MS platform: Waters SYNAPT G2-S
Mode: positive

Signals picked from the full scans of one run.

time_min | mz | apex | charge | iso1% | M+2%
3.41 | 983.259 | 8.7e2 | 1 | 62 | 35
3.41 | 1129.305 | 5.5e2 | - | - | -
3.41 | 1098.288 | 4.7e2 | - | - | -
3.42 | 308.987 | 5.1e2 | - | - | -
3.45 | 237.057 | 6.6e2 | - | - | -
3.45 | 258.272 | 4.4e2 | - | - | -
3.45 | 411.101 | 3.7e2 | - | - | -
3.45 | 355.061 | 5.6e2 | - | - | -
3.46 | 1095.311 | 4.9e2 | - | - | -
3.47 | 240.267 | 4.3e2 | - | - | -
3.48 | 537.154 | 8.4e2 | - | - | -
3.48 | 876.246 | 7.8e2 | - | - | -
3.48 | 538.152 | 7.6e2 | 1 | 45 | -
3.48 | 382.918 | 5.4e2 | - | - | -
3.48 | 1054.258 | 5.2e2 | - | - | -
3.48 | 237.061 | 4.9e2 | - | - | -
3.48 | 1173.313 | 3.8e2 | - | - | -
3.48 | 1169.315 | 7.0e2 | 1 | 104 | -
3.49 | 877.246 | 4.5e2 | - | - | -
3.51 | 983.264 | 8.1e2 | - | - | -
3.51 | 1170.315 | 8.1e2 | - | - | -
3.51 | 725.214 | 4.4e2 | - | - | -
3.51 | 1057.266 | 6.6e2 | - | - | -
3.52 | 198.986 | 4.8e2 | - | - | -
3.52 | 950.266 | 8.4e2 | - | - | -
3.52 | 801.230 | 7.2e2 | 1 | 37 | -
3.52 | 461.187 | 8.4e2 | 1 | 29 | -
3.52 | 1098.299 | 8.0e2 | 1 | 46 | -
3.52 | 112.894 | 6.2e2 | - | - | -
3.52 | 311.111 | 5.0e2 | - | - | -
3.55 | 423.233 | 8.3e2 | 1 | 26 | -
3.55 | 440.258 | 6.6e2 | - | - | -
3.55 | 613.175 | 6.4e2 | - | - | -
3.55 | 463.097 | 5.8e2 | 1 | 34 | -
3.55 | 411.104 | 5.0e2 | - | - | -
3.57 | 1169.327 | 4.1e2 | - | - | -
3.57 | 237.059 | 3.9e2 | - | - | -
3.57 | 613.169 | 8.2e2 | - | - | -
3.57 | 688.184 | 5.6e2 | - | - | -
3.58 | 762.211 | 4.8e2 | - | - | -
